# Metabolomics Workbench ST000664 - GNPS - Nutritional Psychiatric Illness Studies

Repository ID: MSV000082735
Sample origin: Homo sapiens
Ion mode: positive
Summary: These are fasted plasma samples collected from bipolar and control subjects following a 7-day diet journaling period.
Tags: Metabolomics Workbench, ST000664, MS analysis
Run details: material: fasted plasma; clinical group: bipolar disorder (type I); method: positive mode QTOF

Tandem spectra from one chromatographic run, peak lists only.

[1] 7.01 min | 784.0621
(125.000;3)
(184.075;100)
(185.078;6)
(603.541;3)
(760.596;3)
(761.587;2)
(762.577;2)
(782.552;2)

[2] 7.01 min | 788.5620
(86.099;2)
(125.001;6)
(184.074;100)
(185.077;53)
(186.079;25)
(786.070;14)

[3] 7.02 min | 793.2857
(184.074;22)
(651.497;4)
(651.529;13)
(652.539;100)
(735.568;5)
(758.565;18)
(782.575;21)
(783.562;3)
(786.598;17)
(786.649;3)

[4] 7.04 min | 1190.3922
(184.073;7)
(749.503;7)
(760.595;3)
(786.596;92)
(787.602;15)
(788.602;3)
(808.579;100)
(809.582;10)
(810.598;7)
(811.602;3)

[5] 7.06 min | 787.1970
(86.099;3)
(125.001;7)
(184.075;100)
(185.078;22)
(524.371;2)
(784.074;3)
(785.073;7)

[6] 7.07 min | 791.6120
(184.075;10)
(185.078;5)
(186.078;5)
(606.554;10)
(650.516;8)
(748.505;2)
(774.598;3)
(786.604;2)
(787.607;3)
(791.612;100)

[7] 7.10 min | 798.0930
(184.073;85)
(185.077;6)
(603.528;3)
(625.516;12)
(626.518;10)
(749.506;16)
(750.510;12)
(786.596;100)
(787.599;87)
(798.087;21)

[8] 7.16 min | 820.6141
(184.074;18)
(761.588;1)
(762.588;12)
(786.599;1)
(808.581;1)
(810.602;3)
(811.601;2)
(812.618;4)
(813.621;3)
(820.620;100)

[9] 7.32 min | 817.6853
(184.074;28)
(758.522;7)
(759.555;7)
(759.634;100)
(817.673;54)

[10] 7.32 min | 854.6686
(184.075;11)
(796.620;100)
(854.672;13)

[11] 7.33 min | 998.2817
(281.054;7)
(341.021;6)
(355.072;20)
(371.102;22)
(429.089;17)
(445.124;12)
(503.100;4)
(762.601;10)
(963.242;11)
(998.290;100)

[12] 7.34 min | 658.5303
(203.180;5)
(269.225;9)
(287.239;11)
(337.275;77)
(339.291;15)
(359.256;4)
(361.275;13)
(623.501;57)
(641.513;55)
(658.539;100)

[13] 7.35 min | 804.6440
(184.074;16)
(746.605;100)
(804.649;23)

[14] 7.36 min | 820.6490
(184.075;17)
(762.598;100)

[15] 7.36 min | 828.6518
(184.074;15)
(770.604;100)
(828.649;28)

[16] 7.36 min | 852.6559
(184.074;13)
(794.602;100)
(852.653;20)

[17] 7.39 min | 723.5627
(580.538;22)
(581.539;19)
(582.542;100)
(723.563;68)

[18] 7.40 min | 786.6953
(86.098;3)
(125.001;6)
(184.074;100)
(185.076;34)
(768.642;12)
(784.115;9)

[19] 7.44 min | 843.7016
(184.074;19)
(785.649;100)
(843.698;16)

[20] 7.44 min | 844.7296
(184.074;15)
(785.650;2)
(786.605;100)

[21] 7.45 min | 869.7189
(184.074;17)
(811.662;100)
(869.709;13)

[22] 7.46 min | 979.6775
(184.075;14)
(785.648;100)
(979.672;19)

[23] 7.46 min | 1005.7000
(184.074;12)
(811.589;11)
(811.663;100)
(1005.685;22)

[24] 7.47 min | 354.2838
(59.051;13)
(87.043;6)
(101.097;3)
(103.076;51)
(119.072;4)
(175.133;30)
(232.990;4)
(273.251;3)
(301.267;7)
(354.285;100)

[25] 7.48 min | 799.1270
(184.073;100)
(185.075;11)
(217.017;13)
(411.045;21)
(657.569;10)
(786.589;9)
(787.600;10)
(788.615;30)
(789.617;25)
(790.621;16)

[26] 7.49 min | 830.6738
(184.073;13)
(772.619;100)
(830.664;22)

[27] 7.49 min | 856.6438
(184.073;19)
(797.622;7)
(798.629;100)
(856.643;99)

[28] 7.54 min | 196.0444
(88.938;17)
(89.942;3)
(113.952;9)
(114.953;6)
(115.957;6)
(116.969;97)
(117.972;100)
(134.979;5)
(135.983;6)
(154.978;9)

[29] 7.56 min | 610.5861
(59.063;15)
(264.272;3)
(266.998;3)
(311.258;38)
(339.289;44)
(355.074;9)
(534.527;3)
(575.501;60)
(593.516;6)
(610.583;100)

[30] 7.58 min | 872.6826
(184.074;11)
(814.630;100)
(872.675;27)
